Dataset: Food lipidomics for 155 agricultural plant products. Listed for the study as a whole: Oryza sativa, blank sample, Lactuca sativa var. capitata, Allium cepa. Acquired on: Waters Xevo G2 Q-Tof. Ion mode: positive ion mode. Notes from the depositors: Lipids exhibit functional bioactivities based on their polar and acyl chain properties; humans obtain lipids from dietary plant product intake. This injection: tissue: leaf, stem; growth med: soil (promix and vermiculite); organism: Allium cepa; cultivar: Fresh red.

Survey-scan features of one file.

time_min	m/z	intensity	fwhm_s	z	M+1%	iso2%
8.12	773.523	6.9e2	6	-	-	-
8.12	911.794	5.7e2	6	-	-	-
8.12	1069.366	4.1e2	6	-	-	-
8.14	1090.831	6.7e2	6	-	-	-
8.14	338.339	3.8e2	9	-	-	-
8.14	874.579	3.1e2	6	-	-	-
8.14	783.575	2.7e2	10	-	-	-
8.15	1007.856	1.2e3	4	1	95	16
8.15	684.656	1.2e3	6	-	-	-
8.15	917.790	4.9e2	4	-	-	-
8.15	962.813	4.8e2	7	-	-	-
8.15	716.517	4.5e2	8	-	-	-
8.15	849.728	4.4e2	7	-	-	-
8.15	1010.861	3.1e2	6	-	-	-
8.15	902.835	3.0e2	6	-	-	-
8.15	695.715	2.9e2	6	-	-	-
8.17	851.706	1.5e3	6	-	-	-
8.17	1022.860	1.2e3	5	-	-	-
8.17	888.804	1.1e3	11	-	-	-
8.17	932.788	9.9e2	4	1	31	-
8.17	708.665	9.6e2	4	1	68	-
8.17	931.803	9.6e2	5	-	-	-
8.17	852.696	8.4e2	4	-	-	-
8.17	688.497	5.7e2	7	-	-	-
8.17	279.166	3.9e2	9	-	-	-
8.17	963.831	3.6e2	4	-	-	-
8.17	695.460	2.8e2	5	-	-	-
8.17	930.798	2.8e2	6	-	-	-
8.17	797.711	2.7e2	6	-	-	-
8.18	886.789	1.3e3	6	-	-	-
8.18	1002.865	1.1e3	7	-	-	-
8.18	916.824	8.6e2	9	-	-	-
8.18	942.821	8.5e2	7	-	-	-
8.18	852.786	6.0e2	6	-	-	-
8.18	855.751	5.3e2	7	-	-	-
8.18	575.505	3.5e2	10	-	-	-
8.18	865.832	3.4e2	6	-	-	-
8.18	1092.833	2.8e2	6	-	-	-
8.18	958.835	2.7e2	13	-	-	-
8.18	1004.864	2.5e2	5	-	-	-
8.19	988.857	1.5e3	8	-	-	-
8.19	893.704	1.4e3	6	1	85	-
8.19	876.812	7.8e2	8	-	-	-
8.19	873.639	6.4e2	7	-	-	-
8.19	893.543	4.9e2	7	1	52	-
8.19	964.648	2.6e2	7	-	-	-
8.21	766.665	6.5e2	6	-	-	-
8.21	960.828	5.0e2	9	-	-	-
8.23	942.807	1.4e3	7	1	73	20
8.23	611.537	1.0e3	7	-	-	-
8.23	365.321	7.6e2	7	-	-	-
8.23	960.816	5.8e2	7	-	-	-
8.23	612.550	5.1e2	5	-	-	-
8.25	383.328	1.4e3	7	-	-	-
8.25	928.804	1.1e3	7	-	-	-
8.25	149.934	8.6e2	7	-	-	-
8.25	1029.877	5.5e2	5	-	-	-
8.25	959.836	2.5e2	7	-	-	-
8.26	758.580	6.4e2	10	-	-	-
8.26	129.103	6.2e2	7	-	-	-
8.26	1028.904	5.6e2	7	-	-	-
8.28	1014.869	7.9e2	6	-	-	-
8.28	943.863	6.2e2	7	-	-	-
8.28	920.723	5.8e2	5	-	-	-
8.28	685.660	5.3e2	13	-	-	-
8.28	693.717	5.2e2	9	-	-	-
8.28	1028.882	3.9e2	9	-	-	-
8.28	972.820	2.8e2	6	-	-	-
8.29	722.679	1.3e3	3	1	52	-
8.29	684.641	8.6e2	6	-	-	-
8.29	870.763	3.6e2	5	-	-	-
8.29	167.037	3.1e2	8	-	-	-
8.29	279.162	2.9e2	4	-	-	-
8.29	983.890	2.6e2	13	-	-	-
8.30	993.861	1.1e3	6	-	-	-
8.30	190.958	9.4e2	23	-	-	-
8.30	898.593	4.0e2	6	-	-	-
8.30	693.693	3.0e2	5	-	-	-
8.30	695.482	2.8e2	8	-	-	-
8.31	663.673	1.2e3	4	1	54	-
8.31	902.813	8.0e2	12	-	-	-
8.31	679.604	7.4e2	2	-	-	-
8.31	712.497	3.2e2	5	1	43	-
8.32	901.757	9.6e2	6	-	-	-
8.32	241.202	6.3e2	4	-	-	-
8.32	919.699	5.8e2	6	-	-	-
8.32	681.694	4.6e2	6	-	-	-
8.32	930.762	4.0e2	4	-	-	-
8.32	680.618	3.9e2	3	-	-	-
8.32	1033.875	3.6e2	5	1	92	-
8.32	967.871	3.5e2	5	-	-	-
8.33	922.793	7.4e2	8	1	54	-
8.33	967.840	6.9e2	8	-	-	-
8.33	392.281	3.6e2	8	-	-	-
8.33	954.798	3.6e2	11	-	-	-
8.33	837.781	2.7e2	5	-	-	-
8.34	663.659	1.5e3	5	-	-	-
8.34	901.808	1.1e3	3	-	-	-
8.34	903.821	7.1e2	5	-	-	-
8.34	612.535	5.4e2	3	-	-	-
